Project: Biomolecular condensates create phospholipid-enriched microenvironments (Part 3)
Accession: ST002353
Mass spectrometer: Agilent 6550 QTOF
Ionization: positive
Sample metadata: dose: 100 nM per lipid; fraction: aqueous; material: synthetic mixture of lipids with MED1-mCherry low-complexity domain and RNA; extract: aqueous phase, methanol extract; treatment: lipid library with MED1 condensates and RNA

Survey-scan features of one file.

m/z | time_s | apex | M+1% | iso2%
930.191 | 72 | 8.0e4 | 40 | -
209.156 | 72 | 4.8e4 | - | -
315.081 | 73 | 9.3e5 | 12 | 2
189.087 | 73 | 1.6e5 | - | -
331.054 | 73 | 6.4e4 | - | -
59.059 | 73 | 5.9e4 | - | -
295.184 | 73 | 5.9e4 | - | -
927.427 | 76 | 1.6e5 | 57 | 18
869.376 | 77 | 2.7e6 | 57 | 17
1177.460 | 77 | 2.3e5 | 65 | 26
801.553 | 78 | 1.0e5 | 52 | 15
1344.576 | 79 | 8.6e4 | 194 | -
885.371 | 80 | 1.9e6 | 56 | 17
663.456 | 80 | 1.8e6 | 46 | 10
902.396 | 80 | 4.8e5 | 59 | 17
680.481 | 80 | 1.0e5 | 46 | 11
721.507 | 80 | 5.8e4 | 54 | 15
654.333 | 81 | 1.2e5 | 44 | 10
637.306 | 81 | 5.1e4 | 40 | -
473.318 | 82 | 6.1e4 | 42 | -
502.317 | 83 | 5.3e5 | 30 | -
485.291 | 84 | 5.0e5 | 29 | 7
392.255 | 84 | 4.2e5 | - | -
452.322 | 84 | 4.0e5 | 23 | -
543.343 | 84 | 7.3e4 | - | -
366.373 | 85 | 9.4e4 | - | -
393.288 | 87 | 1.9e7 | 26 | 3
376.261 | 87 | 8.6e6 | 21 | 3
751.514 | 87 | 1.9e6 | 44 | 11
768.540 | 87 | 4.8e5 | 45 | 12
244.191 | 87 | 3.0e5 | 16 | -
398.242 | 87 | 1.6e5 | - | -
773.495 | 87 | 9.1e4 | 46 | -
421.319 | 87 | 5.7e4 | - | -
338.343 | 88 | 6.0e6 | 22 | 3
226.181 | 88 | 8.5e5 | 16 | -
675.678 | 88 | 5.5e5 | 51 | 12
209.155 | 88 | 1.2e5 | - | -
198.185 | 88 | 8.3e4 | - | -
191.143 | 88 | 5.3e4 | - | -
173.132 | 88 | 4.5e4 | - | -
354.337 | 89 | 9.5e4 | 23 | -
310.311 | 89 | 8.8e4 | 23 | -
399.248 | 89 | 8.0e4 | - | -
352.321 | 90 | 2.0e5 | 26 | -
282.279 | 90 | 8.1e4 | - | -
336.327 | 91 | 5.0e5 | 24 | -
387.190 | 91 | 7.1e4 | 25 | -
334.310 | 91 | 5.7e4 | - | -
294.207 | 93 | 3.4e5 | - | -
448.363 | 93 | 1.1e5 | 27 | -
266.212 | 93 | 1.0e5 | - | -
350.324 | 93 | 5.0e4 | - | -
370.331 | 93 | 4.5e4 | - | -
394.352 | 94 | 3.4e5 | 20 | -
377.326 | 94 | 1.2e5 | 22 | -
256.227 | 94 | 5.2e4 | - | -
492.390 | 95 | 1.0e5 | - | -
458.348 | 95 | 4.7e4 | - | -
466.410 | 96 | 1.3e5 | 29 | -
228.196 | 97 | 7.8e5 | 15 | 2
438.379 | 97 | 6.6e5 | 25 | 4
420.331 | 97 | 8.1e4 | - | -
536.415 | 97 | 7.4e4 | - | -
552.483 | 97 | 5.5e4 | - | -
211.169 | 97 | 4.7e4 | - | -
310.201 | 98 | 5.3e5 | 20 | -
279.092 | 98 | 2.7e5 | 20 | -
424.362 | 98 | 1.2e5 | 26 | -
471.378 | 98 | 6.9e4 | 30 | -
214.180 | 98 | 5.7e4 | - | -
260.164 | 98 | 5.4e4 | - | -
510.435 | 99 | 1.9e5 | 30 | -
502.372 | 99 | 8.0e4 | - | -
267.157 | 99 | 7.4e4 | 21 | -
444.379 | 99 | 4.6e4 | - | -
351.219 | 99 | 4.5e4 | 33 | -
482.404 | 100 | 8.4e5 | 28 | 5
181.024 | 100 | 6.0e5 | - | -
514.053 | 100 | 3.0e5 | 20 | -
198.050 | 100 | 1.9e5 | - | -
518.359 | 100 | 1.5e5 | - | -
239.077 | 100 | 9.4e4 | - | -
496.419 | 100 | 5.7e4 | - | -
183.100 | 100 | 5.3e4 | - | -
360.041 | 100 | 5.2e4 | - | -
283.059 | 100 | 4.9e4 | - | -
362.057 | 101 | 1.2e6 | 14 | 18
208.044 | 101 | 7.7e5 | - | -
569.096 | 101 | 5.2e5 | 26 | 29
179.018 | 101 | 2.9e5 | - | -
434.312 | 101 | 2.4e5 | 26 | -
554.462 | 101 | 2.0e5 | - | -
468.388 | 101 | 1.5e5 | - | -
526.431 | 102 | 7.4e5 | 30 | -
570.458 | 102 | 6.5e5 | 33 | -
343.258 | 102 | 2.8e5 | - | -
728.588 | 102 | 1.4e5 | - | -
154.085 | 102 | 1.3e5 | - | -
540.444 | 102 | 4.9e4 | - | -
614.483 | 103 | 3.5e5 | 34 | -
220.168 | 103 | 9.0e4 | 20 | -
293.099 | 104 | 1.2e7 | 11 | 2
331.053 | 104 | 1.5e5 | 12 | 9
59.059 | 104 | 8.5e4 | - | -
324.093 | 104 | 7.1e4 | - | -
315.080 | 105 | 7.3e6 | 10 | 2
772.614 | 105 | 1.0e5 | - | -
187.071 | 105 | 4.8e4 | - | -
658.510 | 107 | 2.3e5 | 37 | -
744.583 | 107 | 4.7e4 | - | -
380.014 | 108 | 2.7e5 | 14 | 26
816.641 | 109 | 1.1e5 | 45 | -
702.536 | 111 | 1.0e5 | 37 | -
351.227 | 117 | 8.0e4 | 24 | -
307.113 | 117 | 6.9e4 | 14 | -
277.181 | 117 | 6.3e4 | - | -
293.174 | 118 | 1.6e6 | 17 | -
237.112 | 118 | 4.5e5 | 15 | -
221.117 | 118 | 1.2e5 | 17 | -
325.201 | 118 | 1.1e5 | 29 | 9
308.206 | 118 | 1.1e5 | 29 | -
773.588 | 118 | 6.8e4 | 67 | 21
291.180 | 118 | 5.4e4 | - | -
321.315 | 118 | 4.6e4 | 30 | -
294.205 | 119 | 2.5e5 | - | -
292.191 | 119 | 6.5e4 | - | -
238.144 | 119 | 5.6e4 | - | -
415.212 | 121 | 6.2e4 | 29 | -
381.987 | 121 | 4.5e4 | - | -
311.191 | 122 | 1.7e5 | - | -
792.629 | 124 | 1.1e5 | 59 | 17
674.463 | 124 | 6.4e4 | 48 | 13
266.211 | 126 | 7.8e4 | - | -
146.081 | 128 | 2.3e5 | 10 | -
220.169 | 131 | 4.4e4 | - | -
168.101 | 134 | 5.0e4 | - | -
304.299 | 143 | 5.2e4 | 27 | -
208.169 | 144 | 2.1e5 | - | -
276.268 | 144 | 1.0e5 | 23 | -
290.284 | 144 | 5.7e4 | - | -
250.987 | 145 | 1.6e5 | - | -
248.237 | 145 | 1.5e5 | 22 | -
378.238 | 145 | 1.3e5 | 21 | -
262.252 | 145 | 8.5e4 | 21 | -
242.051 | 145 | 6.8e4 | 11 | -
196.169 | 145 | 4.4e4 | - | -
220.206 | 146 | 1.1e5 | 19 | -
234.221 | 146 | 8.6e4 | 20 | -
396.420 | 147 | 6.9e4 | 28 | -
326.378 | 147 | 5.0e4 | - | -
424.451 | 147 | 4.9e4 | - | -
590.207 | 148 | 1.5e5 | 35 | 7
573.181 | 148 | 1.4e5 | 31 | 11
368.389 | 148 | 8.9e4 | 28 | -
332.331 | 148 | 6.5e4 | - | -
182.066 | 148 | 5.8e4 | - | -
206.190 | 148 | 4.4e4 | - | -
340.357 | 149 | 1.2e5 | 28 | -
466.176 | 149 | 9.8e4 | 21 | -
449.149 | 149 | 5.3e4 | 21 | -
292.226 | 149 | 4.5e4 | - | -
206.103 | 150 | 5.1e5 | 10 | 2
312.326 | 150 | 1.5e5 | 22 | -
284.295 | 150 | 1.2e5 | 20 | -
516.209 | 150 | 9.0e4 | - | -
250.144 | 150 | 6.1e4 | - | -
350.058 | 151 | 2.3e5 | 14 | 18
242.284 | 151 | 1.2e5 | - | -
97.065 | 151 | 7.7e4 | - | -
271.061 | 151 | 6.3e4 | - | -
117.048 | 151 | 5.5e4 | - | -
256.264 | 151 | 5.0e4 | - | -
276.195 | 151 | 4.5e4 | - | -
219.174 | 152 | 2.7e5 | - | -
262.180 | 152 | 2.1e5 | 20 | -
219.138 | 152 | 4.5e4 | - | -
266.212 | 153 | 2.7e5 | - | -
288.289 | 153 | 5.5e4 | - | -
279.207 | 154 | 1.4e6 | 16 | 2
348.043 | 154 | 2.1e5 | 16 | -
244.206 | 154 | 1.1e5 | - | -
254.175 | 154 | 6.0e4 | - | -
214.180 | 154 | 5.1e4 | - | -
290.268 | 154 | 4.5e4 | - | -
295.204 | 154 | 1.1e5 | - | -
130.159 | 154 | 9.4e4 | - | -
282.207 | 154 | 8.9e4 | - | -
274.274 | 154 | 5.6e4 | - | -
277.192 | 156 | 5.3e6 | 16 | -
170.118 | 156 | 1.1e5 | - | -
500.039 | 156 | 9.2e4 | - | -
275.175 | 156 | 6.7e4 | - | -
198.149 | 156 | 6.4e4 | - | -
311.193 | 158 | 1.8e5 | - | -
321.094 | 158 | 9.2e4 | - | -
235.181 | 158 | 8.4e4 | - | -
557.098 | 158 | 3.5e5 | 22 | 26
139.087 | 158 | 1.5e5 | - | -
331.054 | 158 | 7.2e4 | - | -
362.058 | 158 | 5.5e4 | - | -
331.260 | 160 | 6.2e4 | - | -
223.119 | 160 | 4.5e4 | - | -
159.078 | 161 | 8.7e4 | - | -
293.101 | 162 | 1.8e7 | 13 | 2
160.061 | 162 | 1.5e5 | - | -
187.072 | 162 | 1.3e5 | - | -
307.116 | 162 | 1.2e5 | - | -
132.066 | 162 | 5.9e4 | - | -
350.056 | 162 | 5.2e4 | - | -
930.191 | 163 | 6.4e4 | 38 | -
144.066 | 164 | 6.7e4 | - | -
158.082 | 165 | 1.6e5 | - | -
192.088 | 166 | 1.3e6 | 8 | -
176.092 | 166 | 2.1e5 | - | -
174.077 | 169 | 1.7e6 | 8 | -
295.200 | 169 | 4.9e4 | - | -
195.124 | 170 | 4.3e5 | 9 | -
294.209 | 171 | 2.6e5 | - | -
237.113 | 172 | 4.7e5 | 16 | -
225.149 | 172 | 4.5e4 | - | -
251.238 | 173 | 7.9e4 | - | -
209.118 | 173 | 6.4e4 | - | -
294.181 | 174 | 3.3e5 | - | -
293.172 | 176 | 2.2e6 | - | -
237.116 | 179 | 4.5e5 | 16 | -
262.136 | 179 | 9.3e4 | - | -
209.123 | 179 | 6.4e4 | - | -
158.087 | 181 | 1.1e5 | - | -
139.056 | 183 | 4.6e4 | - | -
259.136 | 186 | 5.2e4 | - | -
245.115 | 198 | 4.7e4 | - | -
239.151 | 199 | 1.8e6 | 11 | 2
256.177 | 199 | 4.7e5 | 13 | -
261.133 | 199 | 1.3e5 | - | -
250.130 | 205 | 9.1e4 | - | -
187.072 | 215 | 1.5e5 | - | -
129.066 | 215 | 4.9e4 | - | -
189.088 | 216 | 3.3e5 | - | -
160.061 | 216 | 1.5e5 | - | -
159.077 | 216 | 1.1e5 | - | -
266.213 | 216 | 5.2e4 | - | -
220.171 | 216 | 4.6e4 | - | -
131.082 | 217 | 7.4e4 | - | -
227.176 | 228 | 9.8e4 | - | -
300.203 | 230 | 3.0e6 | 13 | 2
305.158 | 230 | 2.2e5 | 14 | -
283.177 | 231 | 2.0e6 | 13 | 2
294.209 | 268 | 1.2e5 | - | -
349.184 | 273 | 8.7e4 | - | -
327.202 | 274 | 5.0e5 | 17 | -
344.229 | 276 | 3.2e6 | 15 | 2
265.140 | 294 | 7.1e4 | - | -
172.097 | 297 | 1.2e5 | - | -
215.103 | 306 | 9.4e4 | - | -
294.209 | 310 | 1.3e5 | - | -
388.256 | 320 | 1.3e6 | 17 | 3
371.228 | 321 | 7.3e4 | - | -
294.209 | 329 | 1.2e5 | - | -
292.115 | 336 | 7.9e4 | - | -
294.209 | 347 | 1.2e5 | - | -
279.207 | 354 | 1.6e5 | - | -
432.282 | 357 | 6.3e5 | 21 | 4
593.443 | 370 | 4.9e4 | 74 | -
194.103 | 371 | 8.2e4 | - | -
321.130 | 376 | 1.8e5 | 14 | -
476.308 | 389 | 3.9e5 | 23 | -
615.457 | 391 | 6.4e4 | 70 | -
277.192 | 397 | 1.2e6 | 17 | -
453.344 | 400 | 8.7e4 | 30 | -
321.094 | 400 | 6.6e4 | - | -
637.470 | 410 | 7.2e4 | 68 | -
141.066 | 413 | 4.9e4 | - | -
520.333 | 418 | 1.9e5 | 27 | -
143.082 | 424 | 7.7e4 | - | -
247.093 | 424 | 5.6e4 | - | -
294.209 | 427 | 1.2e5 | - | -
659.483 | 428 | 6.6e4 | 78 | -
921.244 | 430 | 1.1e5 | 34 | -
317.057 | 430 | 7.0e4 | - | -
235.180 | 431 | 5.1e4 | - | -
134.081 | 433 | 2.3e5 | - | -
564.360 | 444 | 1.2e5 | 26 | -
681.496 | 445 | 6.8e4 | 78 | -
371.076 | 454 | 1.1e5 | - | -
235.093 | 455 | 4.5e5 | 10 | -
703.509 | 460 | 5.7e4 | 76 | -
608.386 | 470 | 6.3e4 | 33 | -
194.103 | 472 | 4.6e6 | 7 | 1
259.130 | 472 | 5.1e4 | - | -
148.097 | 472 | 5.1e4 | - | -
265.068 | 476 | 8.0e4 | - | -
371.326 | 484 | 4.5e4 | 25 | -
557.097 | 485 | 8.4e4 | 24 | 29
176.056 | 487 | 3.1e5 | 9 | -
190.072 | 487 | 1.8e5 | 9 | -
130.050 | 487 | 5.9e4 | - | -
230.064 | 487 | 5.6e4 | - | -
102.055 | 488 | 5.0e4 | - | -
652.412 | 495 | 4.3e4 | 36 | -
343.296 | 496 | 1.1e5 | 20 | -
343.111 | 499 | 1.1e5 | 15 | -
315.081 | 500 | 2.1e6 | 11 | 2
347.183 | 501 | 8.5e4 | 22 | -
177.087 | 501 | 4.5e4 | - | -
333.168 | 502 | 1.0e5 | 20 | -
274.104 | 509 | 6.4e4 | - | -
178.071 | 510 | 1.7e5 | 9 | -
249.108 | 511 | 4.6e4 | - | -
180.087 | 514 | 1.1e6 | 7 | 1
208.157 | 514 | 5.3e4 | - | -
294.179 | 516 | 2.1e5 | - | -
237.221 | 517 | 5.4e4 | - | -
225.149 | 518 | 4.0e5 | - | -
294.205 | 518 | 2.3e5 | - | -
325.202 | 519 | 3.4e5 | 22 | -
251.237 | 519 | 1.1e5 | - | -
221.118 | 520 | 1.1e5 | - | -
226.152 | 522 | 6.2e4 | - | -
264.084 | 526 | 9.8e5 | 10 | 2
223.206 | 526 | 7.3e4 | - | -
131.045 | 526 | 6.6e4 | - | -
295.200 | 526 | 4.7e4 | - | -
277.104 | 526 | 4.5e4 | 15 | -
234.085 | 527 | 1.2e5 | - | -
286.065 | 527 | 1.2e5 | 12 | -
306.130 | 527 | 1.0e5 | - | -
208.120 | 527 | 6.7e4 | - | -
155.082 | 527 | 6.6e4 | - | -
233.077 | 528 | 5.1e4 | - | -
162.076 | 530 | 5.9e4 | - | -
144.066 | 531 | 1.2e5 | 9 | -
88.039 | 532 | 1.0e5 | - | -
209.118 | 532 | 6.0e4 | - | -
134.045 | 533 | 3.4e5 | 5 | -
205.083 | 535 | 7.4e4 | - | -
311.187 | 539 | 5.3e5 | 19 | 3
219.138 | 539 | 7.0e4 | - | -
355.012 | 540 | 1.2e5 | 13 | 60
220.093 | 540 | 8.9e4 | - | -
359.008 | 540 | 4.8e4 | 12 | -
231.061 | 542 | 1.0e5 | 10 | -
122.082 | 542 | 7.0e4 | - | -
235.058 | 545 | 5.2e4 | 13 | -
349.018 | 549 | 5.2e5 | 14 | 41
697.028 | 549 | 5.3e4 | 36 | 82
321.130 | 550 | 3.1e6 | 12 | 2
132.066 | 552 | 1.6e5 | - | -
368.255 | 552 | 5.5e4 | - | -
118.050 | 554 | 7.9e4 | - | -
159.076 | 554 | 5.0e4 | - | -
351.228 | 555 | 2.9e5 | 22 | -
59.059 | 555 | 2.2e5 | - | -
383.254 | 555 | 9.0e4 | - | -
369.241 | 555 | 6.6e4 | - | -
164.092 | 556 | 1.5e6 | 7 | 1
118.086 | 556 | 7.5e4 | - | -
343.111 | 558 | 1.1e5 | 15 | -
519.488 | 558 | 4.6e4 | 37 | -
290.269 | 561 | 8.6e4 | - | -
329.097 | 563 | 2.1e6 | 11 | -
291.130 | 563 | 5.0e4 | - | -
385.091 | 566 | 1.5e5 | 18 | -
307.116 | 567 | 2.1e7 | 16 | 3
174.076 | 567 | 1.2e5 | - | -
201.087 | 567 | 8.7e4 | - | -
203.103 | 570 | 1.8e5 | - | -
261.108 | 570 | 1.0e5 | - | -
310.122 | 570 | 5.2e4 | - | -
331.101 | 571 | 4.4e4 | - | -
263.088 | 574 | 4.1e5 | 11 | -
249.109 | 576 | 8.1e5 | 11 | -
205.082 | 578 | 7.9e4 | - | -
315.081 | 581 | 1.6e5 | 11 | -
293.100 | 582 | 1.1e6 | 12 | 2
127.050 | 582 | 1.9e5 | - | -
203.067 | 583 | 6.5e4 | - | -
332.331 | 585 | 5.3e4 | 30 | -
314.096 | 589 | 5.5e5 | - | -
292.115 | 590 | 9.7e6 | 12 | 2
350.167 | 590 | 7.5e4 | 22 | -
188.103 | 590 | 6.6e4 | - | -
234.109 | 591 | 4.6e4 | - | -
189.087 | 592 | 7.3e4 | - | -
217.082 | 593 | 5.7e5 | 10 | -
315.097 | 593 | 7.7e4 | - | -
395.399 | 593 | 5.5e4 | 26 | -
430.389 | 593 | 4.8e4 | 28 | -
636.143 | 594 | 6.9e4 | - | -
266.212 | 596 | 6.2e4 | 20 | -
345.037 | 596 | 5.3e4 | - | -
346.021 | 597 | 4.4e4 | - | -
219.174 | 598 | 1.0e5 | 23 | -
316.321 | 598 | 8.1e4 | 23 | -
309.094 | 599 | 1.4e5 | 13 | -
351.228 | 602 | 2.8e5 | 24 | 5
288.290 | 605 | 2.9e5 | 18 | -
365.167 | 605 | 2.6e5 | 16 | -
383.254 | 605 | 1.4e5 | 23 | -
369.241 | 605 | 1.3e5 | 23 | -
